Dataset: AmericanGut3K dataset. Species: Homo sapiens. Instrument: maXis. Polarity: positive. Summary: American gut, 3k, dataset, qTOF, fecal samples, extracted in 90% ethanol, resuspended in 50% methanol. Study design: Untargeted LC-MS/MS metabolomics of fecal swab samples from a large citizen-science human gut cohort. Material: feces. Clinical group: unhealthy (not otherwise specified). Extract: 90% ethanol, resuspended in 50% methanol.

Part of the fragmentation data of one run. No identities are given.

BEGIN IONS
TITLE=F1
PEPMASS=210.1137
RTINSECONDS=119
96.0387 7
103.0749 13
146.0872 8
152.1104 6
165.0971 8
165.1392 8
168.0471 8
175.0848 7
176.0505 7
182.0894 5
187.0960 6
191.0484 4
193.0927 6
210.1155 100
END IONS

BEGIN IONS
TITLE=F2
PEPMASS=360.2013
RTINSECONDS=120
99.1179 11
102.0911 28
103.0946 11
123.1178 21
162.0582 10
164.0706 12
178.0557 11
225.1597 11
227.1728 10
325.1784 14
331.0622 11
339.0170 17
341.1690 12
360.2035 100
END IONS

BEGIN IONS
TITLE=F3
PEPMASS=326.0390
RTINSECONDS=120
213.1240 14
232.0388 10
233.0369 21
234.0443 9
246.0505 16
260.0171 12
261.0324 35
267.0031 7
279.9950 18
292.0924 7
295.0164 12
308.0280 26
324.1485 12
326.0396 100
END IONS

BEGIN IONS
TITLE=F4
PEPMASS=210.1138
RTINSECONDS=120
96.0420 7
135.0449 5
153.0252 6
164.1431 4
164.9764 5
179.0609 5
186.1271 5
186.9680 10
192.1074 5
192.1411 5
193.0296 5
195.1244 5
198.0436 7
210.1140 100
END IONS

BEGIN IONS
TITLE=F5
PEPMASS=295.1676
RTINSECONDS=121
81.0335 8
86.0976 41
123.1208 6
136.0763 100
165.0620 9
179.0741 6
192.1079 5
194.0245 6
209.0925 6
250.1682 6
278.1136 6
279.1367 6
280.1171 5
295.1708 23
END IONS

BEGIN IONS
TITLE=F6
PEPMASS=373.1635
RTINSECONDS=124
89.0025 45
89.0619 65
109.0090 47
129.0699 43
133.0852 63
145.0854 43
158.9261 45
200.0797 46
203.1167 47
233.0152 47
283.1368 100
329.1787 43
371.1849 95
371.2221 74
END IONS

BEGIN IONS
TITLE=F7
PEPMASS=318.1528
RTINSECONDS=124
87.0452 100
148.0650 72
154.1292 44
162.1034 38
173.1285 42
175.1018 47
219.0890 54
256.1807 41
257.1524 63
274.0297 56
275.1133 54
286.1060 44
286.1822 55
316.1588 53
END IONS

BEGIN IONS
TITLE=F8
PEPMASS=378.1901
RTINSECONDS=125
133.0720 54
142.0768 54
204.0854 57
215.1339 57
226.1676 52
228.2539 60
259.0868 69
259.1138 62
263.1394 100
322.0788 54
325.1768 66
331.1647 66
361.2954 58
376.2055 65
END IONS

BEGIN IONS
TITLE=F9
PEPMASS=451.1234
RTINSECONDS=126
85.0284 7
101.0606 13
102.0578 7
197.0937 9
202.0157 8
217.0739 7
250.1126 8
263.1396 7
277.1809 7
331.1630 11
340.1334 8
372.2406 8
389.0519 8
451.1226 100
END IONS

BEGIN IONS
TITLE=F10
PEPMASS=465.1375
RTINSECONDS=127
120.0713 4
128.0343 4
176.1044 3
195.0037 3
204.1211 5
205.1880 4
217.0890 4
221.1044 4
224.9959 3
333.1151 4
347.1551 4
379.9856 5
463.2249 6
465.1369 100
END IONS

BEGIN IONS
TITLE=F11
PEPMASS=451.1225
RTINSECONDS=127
157.9896 14
170.0829 9
182.0361 10
206.1009 11
234.8256 9
272.0938 10
272.1234 9
283.1114 13
308.9615 13
331.1755 16
399.0810 12
436.1966 13
442.1856 12
451.1257 100
END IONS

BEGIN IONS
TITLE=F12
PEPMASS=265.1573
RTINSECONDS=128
84.0415 4
89.0613 4
118.0862 5
120.0832 100
121.0836 10
123.0832 5
159.0977 4
180.9534 4
216.1099 4
221.1062 4
226.0433 4
229.1652 4
259.0418 5
265.1542 12
END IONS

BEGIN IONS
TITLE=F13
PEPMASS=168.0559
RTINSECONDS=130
84.9601 3
100.0266 2
102.9703 3
113.0294 3
114.8385 3
117.0394 3
126.0456 15
139.0514 17
146.0440 3
148.0589 10
155.0469 7
162.0127 3
163.0285 4
168.0556 100
END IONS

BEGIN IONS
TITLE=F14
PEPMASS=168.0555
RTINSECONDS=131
84.9587 12
100.9918 4
102.9753 3
123.0407 3
125.0224 5
126.0502 4
139.0531 12
143.9856 3
144.9617 3
149.0539 3
151.1000 9
155.0243 3
155.0459 4
168.0558 100
END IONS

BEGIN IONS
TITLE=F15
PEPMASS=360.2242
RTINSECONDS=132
87.0435 100
89.0631 22
116.0728 20
117.0937 16
173.0832 17
175.0985 22
177.1163 22
215.1381 14
219.1238 17
230.1631 18
307.1792 59
308.1861 16
358.1837 20
360.2220 14
END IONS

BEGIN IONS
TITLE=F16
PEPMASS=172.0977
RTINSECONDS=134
83.0520 8
83.0873 8
102.9688 7
103.0074 8
109.0997 8
126.0947 100
127.0856 10
129.1025 7
131.9502 5
132.0030 21
149.0235 10
154.1302 10
172.0995 78
END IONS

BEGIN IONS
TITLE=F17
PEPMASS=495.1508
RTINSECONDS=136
112.1097 2
150.0933 3
158.1234 2
162.0608 2
195.0558 3
232.1248 3
265.1071 3
273.0927 3
375.2027 11
406.6504 2
492.1279 3
493.2347 6
493.2797 3
495.1487 100
END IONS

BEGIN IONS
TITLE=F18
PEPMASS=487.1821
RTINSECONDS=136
116.0984 9
206.1263 8
215.1362 9
223.1177 13
229.0617 10
345.1618 10
393.0841 10
393.2076 85
394.2097 23
409.1769 18
416.2065 14
423.2228 10
424.2546 9
487.1768 100
END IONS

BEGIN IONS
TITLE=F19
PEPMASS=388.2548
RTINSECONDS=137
141.9910 42
158.1255 34
169.0899 34
198.0677 36
200.1073 36
201.1244 34
228.0991 36
229.1626 70
307.6916 47
336.0942 38
367.9960 36
371.1920 39
371.2415 43
386.1822 100
END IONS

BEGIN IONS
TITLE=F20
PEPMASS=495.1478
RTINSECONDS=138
183.0531 12
183.0813 100
189.0392 11
240.1027 11
262.0990 13
371.1206 11
375.2112 15
385.9388 11
388.1250 12
492.2446 14
493.1646 11
493.2331 15
493.2542 21
495.1458 75
END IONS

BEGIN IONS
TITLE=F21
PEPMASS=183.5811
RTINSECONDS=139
82.9784 3
100.9929 6
117.1233 4
122.1128 4
139.0540 37
145.0193 6
148.0584 16
161.0646 100
162.0712 4
163.0320 12
164.0883 3
165.0700 3
174.0729 3
181.0378 18
END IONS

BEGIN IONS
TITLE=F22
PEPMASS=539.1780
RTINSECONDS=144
193.0181 5
238.9254 5
257.0795 5
284.0310 6
322.1062 6
339.0911 5
419.2276 20
420.2282 8
437.2457 8
459.2270 8
523.2447 5
537.1362 6
537.2447 6
539.1754 100
END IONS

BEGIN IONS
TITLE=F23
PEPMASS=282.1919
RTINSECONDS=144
89.0608 31
111.1185 2
116.0717 1
119.0859 1
133.0855 27
153.0505 2
177.1123 22
221.1392 3
243.0217 1
265.1668 16
267.0378 1
267.1963 2
280.1738 3
282.1931 100
END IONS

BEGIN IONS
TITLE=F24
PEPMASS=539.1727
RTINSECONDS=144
133.0836 8
182.0927 5
201.1195 4
221.1358 4
419.1935 4
419.2269 10
421.0305 4
437.2343 6
439.2291 6
471.8324 3
524.2316 4
536.2521 4
537.2756 6
539.1752 100
END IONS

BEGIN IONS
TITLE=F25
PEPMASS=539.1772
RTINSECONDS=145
109.0066 13
153.0312 13
258.0297 10
292.0973 7
325.1156 7
362.1479 7
400.1171 7
419.2279 31
421.1263 7
459.2351 7
523.2579 34
524.2491 10
537.2598 9
539.1734 100
END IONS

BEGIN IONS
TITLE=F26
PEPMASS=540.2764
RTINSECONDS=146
89.0592 12
109.0083 14
133.0875 19
153.0390 14
179.0479 12
193.0080 13
297.1086 15
371.0570 15
489.0760 14
498.4994 23
500.6759 13
523.2539 100
524.2605 21
538.1927 17
END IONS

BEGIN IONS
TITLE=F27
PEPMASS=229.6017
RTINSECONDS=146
84.0796 5
86.0914 5
95.0490 5
130.9989 6
132.0510 6
139.0977 4
150.0550 5
164.0863 6
168.0443 5
207.0715 6
207.0995 7
221.0884 100
222.0901 14
226.0594 5
END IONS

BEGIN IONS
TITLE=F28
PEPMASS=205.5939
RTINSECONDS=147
100.9957 4
124.9942 4
129.0936 3
139.0532 15
145.0184 19
148.0609 6
150.0691 3
161.0163 6
161.0657 92
163.0286 26
174.0734 7
181.0389 18
183.0785 100
199.9960 4
END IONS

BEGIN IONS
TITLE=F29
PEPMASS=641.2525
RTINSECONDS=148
89.0601 14
133.0870 19
156.0123 14
177.1126 12
221.1398 3
271.0332 14
272.0360 2
371.2280 100
372.2297 21
373.2316 3
END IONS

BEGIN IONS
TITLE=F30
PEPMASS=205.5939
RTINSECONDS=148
100.9933 4
119.0013 4
126.0467 4
139.0543 17
140.0498 3
145.0173 9
148.0595 10
149.0630 3
161.0655 51
163.0287 19
181.0409 12
182.0854 3
183.0784 100
189.0447 21
END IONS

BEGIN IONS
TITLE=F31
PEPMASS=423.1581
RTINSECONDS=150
189.0447 2
305.1558 3
363.1640 22
364.1681 3
421.1673 100
423.1593 41
END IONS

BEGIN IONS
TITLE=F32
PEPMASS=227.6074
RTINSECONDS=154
139.0544 18
145.0179 17
148.0577 10
152.0605 7
161.0657 40
163.0284 32
181.0417 7
183.0795 49
189.0456 28
196.0858 7
205.0927 100
207.0557 49
221.0932 7
225.0646 10
END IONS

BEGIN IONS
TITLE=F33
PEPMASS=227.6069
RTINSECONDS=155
89.0590 8
139.0532 23
145.0196 8
148.0582 9
161.0666 48
163.0288 17
174.0726 6
181.0391 18
183.0795 66
189.0429 21
196.0885 9
205.0923 100
207.0542 54
225.0649 9
END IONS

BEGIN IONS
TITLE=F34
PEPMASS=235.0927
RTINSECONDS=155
126.0384 7
138.0310 10
146.0356 9
147.0392 31
152.0592 8
161.0676 27
174.0780 13
175.0771 10
182.0612 8
183.0775 17
205.0208 7
205.0944 19
212.0853 9
235.0933 100
END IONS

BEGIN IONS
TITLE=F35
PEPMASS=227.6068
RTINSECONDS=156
126.0450 7
139.0536 23
145.0175 25
148.0582 14
161.0667 41
163.0300 35
181.0382 16
183.0784 77
184.0816 9
189.0424 14
205.0920 100
206.0909 8
207.0561 80
225.0627 9
END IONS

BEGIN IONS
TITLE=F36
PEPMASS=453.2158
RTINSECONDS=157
393.2106 11
394.2149 2
451.2155 100
453.2154 7
END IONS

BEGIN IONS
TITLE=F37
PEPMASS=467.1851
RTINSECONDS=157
349.1877 3
407.1900 18
408.1951 3
465.1956 100
467.1869 31
END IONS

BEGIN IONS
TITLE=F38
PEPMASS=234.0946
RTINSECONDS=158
139.0535 11
145.0177 7
148.0581 7
159.0330 11
161.0652 25
168.0464 7
173.0686 6
177.0448 7
181.0620 7
181.0835 7
183.0791 18
195.0559 9
205.0933 35
234.0950 100
END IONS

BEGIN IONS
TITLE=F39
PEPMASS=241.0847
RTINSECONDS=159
101.0591 8
126.0482 13
155.0470 11
159.1302 7
168.0523 19
177.0631 8
178.0939 8
183.0720 7
183.1167 7
190.0700 36
207.0628 8
212.0833 11
218.0839 7
241.0839 100
END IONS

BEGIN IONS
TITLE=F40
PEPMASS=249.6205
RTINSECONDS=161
126.0435 7
139.0522 10
145.0168 12
161.0671 30
163.0282 27
174.0749 10
181.0382 8
183.0797 33
189.0456 22
196.0862 19
205.0930 36
207.0548 40
227.1051 100
233.0704 39
END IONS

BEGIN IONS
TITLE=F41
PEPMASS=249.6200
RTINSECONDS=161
89.0611 7
145.0175 10
161.0672 33
163.0271 24
174.0733 7
181.0387 8
183.0780 30
189.0452 10
205.0916 40
207.0548 40
208.0570 6
225.0649 7
227.1054 100
233.0711 27
END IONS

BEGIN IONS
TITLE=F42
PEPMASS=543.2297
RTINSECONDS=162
189.0452 5
233.0695 12
251.0816 8
252.0843 4
277.0989 12
303.1111 5
365.1440 4
409.1801 4
453.2085 6
497.2296 100
498.2343 25
499.2393 5
541.2857 6
543.2352 6
END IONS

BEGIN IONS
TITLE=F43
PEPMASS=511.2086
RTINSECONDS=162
163.0282 3
177.0490 3
207.0554 7
208.0624 3
211.1416 2
229.1407 2
233.0656 4
247.0858 3
251.0816 3
284.1612 2
368.0478 3
509.2058 3
509.2373 4
511.2104 100
END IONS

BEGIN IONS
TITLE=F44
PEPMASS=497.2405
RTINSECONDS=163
437.2367 12
438.2401 3
495.2416 100
497.2397 9
END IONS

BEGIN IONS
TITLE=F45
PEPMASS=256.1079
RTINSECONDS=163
108.9557 4
143.1070 5
146.0408 7
161.0649 18
168.0586 8
174.0713 6
183.0797 21
196.0848 10
205.0922 17
207.0532 8
227.1054 11
233.0813 4
251.0801 6
256.1088 100
END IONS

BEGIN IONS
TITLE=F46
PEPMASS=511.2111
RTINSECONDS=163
393.2096 6
451.2163 20
452.2204 2
509.2203 100
511.2120 22
END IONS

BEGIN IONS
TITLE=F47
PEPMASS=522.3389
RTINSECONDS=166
87.0445 3
89.0603 47
133.0867 50
134.0900 3
177.1130 24
221.1391 8
265.1653 5
309.1917 4
459.2798 3
503.3070 100
504.3102 24
505.3121 5
520.3333 92
522.3378 5
END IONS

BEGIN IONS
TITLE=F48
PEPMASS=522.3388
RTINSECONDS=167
87.0441 3
89.0603 48
133.0867 49
134.0902 3
177.1131 24
221.1395 8
265.1653 5
309.1919 4
459.2819 3
503.3070 100
504.3105 24
505.3128 5
520.3336 91
522.3391 5
END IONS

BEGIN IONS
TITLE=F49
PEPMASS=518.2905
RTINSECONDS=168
87.0444 4
89.0604 43
103.0396 5
131.0708 2
133.0870 44
177.1131 20
221.1389 6
265.1652 4
309.1916 3
415.2547 2
459.2797 3
503.3070 100
504.3100 15
END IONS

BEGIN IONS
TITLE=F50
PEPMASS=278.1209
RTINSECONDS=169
133.0160 8
139.0540 10
146.0431 9
161.0657 7
168.0532 21
181.0439 6
183.0774 9
195.0554 7
196.0872 7
203.0750 15
205.0936 16
207.0582 13
227.1042 23
278.1200 100
END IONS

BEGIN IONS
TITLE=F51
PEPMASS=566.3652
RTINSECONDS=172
87.0444 3
89.0603 32
133.0867 35
134.0905 2
177.1133 16
221.1392 6
265.1654 4
309.1913 3
353.2171 2
547.3333 71
548.3359 19
549.3393 4
564.3596 100
566.3658 6
END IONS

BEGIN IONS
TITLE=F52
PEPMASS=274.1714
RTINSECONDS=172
80.0562 12
89.0607 75
90.0659 8
102.0683 32
103.0191 5
124.0821 12
133.0863 100
146.0978 10
155.1014 36
164.1051 9
177.1128 50
178.1174 6
222.1334 6
274.1718 11
END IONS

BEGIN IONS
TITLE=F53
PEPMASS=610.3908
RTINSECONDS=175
87.0447 3
89.0603 25
133.0867 28
134.0903 2
177.1130 13
221.1382 4
265.1646 3
309.1920 2
591.3590 51
592.3630 15
593.3656 4
608.3856 100
610.3909 7
END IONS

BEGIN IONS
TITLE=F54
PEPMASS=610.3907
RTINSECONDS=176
87.0445 3
89.0603 27
133.0868 29
177.1131 14
221.1397 4
265.1651 3
309.1906 3
353.2179 2
591.3591 54
592.3622 15
593.3638 3
608.3857 100
610.3906 8
END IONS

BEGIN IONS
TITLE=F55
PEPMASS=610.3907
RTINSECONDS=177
87.0449 3
89.0602 24
133.0867 26
177.1133 13
221.1393 4
265.1652 3
309.1908 2
591.3591 51
592.3625 13
593.3647 3
608.3856 100
610.3902 8
END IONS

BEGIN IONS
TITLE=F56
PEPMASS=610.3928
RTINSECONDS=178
87.0447 2
89.0603 27
133.0869 26
134.0901 2
177.1125 12
221.1384 3
591.3586 44
592.3619 12
593.3660 2
608.3850 100
610.3902 6
END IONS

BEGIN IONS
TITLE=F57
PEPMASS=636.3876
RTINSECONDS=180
87.0451 10
89.0603 96
103.0400 7
131.0712 8
133.0868 100
134.0897 6
175.0970 7
177.1133 56
221.1383 17
265.1642 10
309.1925 10
353.2182 9
441.2708 5
636.3870 47
END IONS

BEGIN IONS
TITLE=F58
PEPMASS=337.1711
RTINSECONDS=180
89.0602 21
133.0870 10
144.0779 8
166.0908 8
177.1135 5
188.1040 8
207.0541 5
210.1169 4
251.0807 4
277.0950 4
315.1575 7
318.1980 5
329.1875 8
337.1706 100
END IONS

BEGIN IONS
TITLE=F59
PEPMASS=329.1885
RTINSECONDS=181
80.0553 6
89.0604 100
90.0644 5
133.0870 65
134.0899 7
144.0787 48
166.0909 60
177.1136 45
178.1149 5
188.1061 19
210.1177 7
221.1368 5
232.1286 9
329.1842 13
END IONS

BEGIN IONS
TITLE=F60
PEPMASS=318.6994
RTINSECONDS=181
80.0551 18
87.0442 5
89.0603 100
102.0685 28
111.0732 6
124.0815 24
133.0869 96
134.0906 4
146.0942 11
155.1006 23
164.1075 4
177.1130 43
199.1256 6
221.1403 8
END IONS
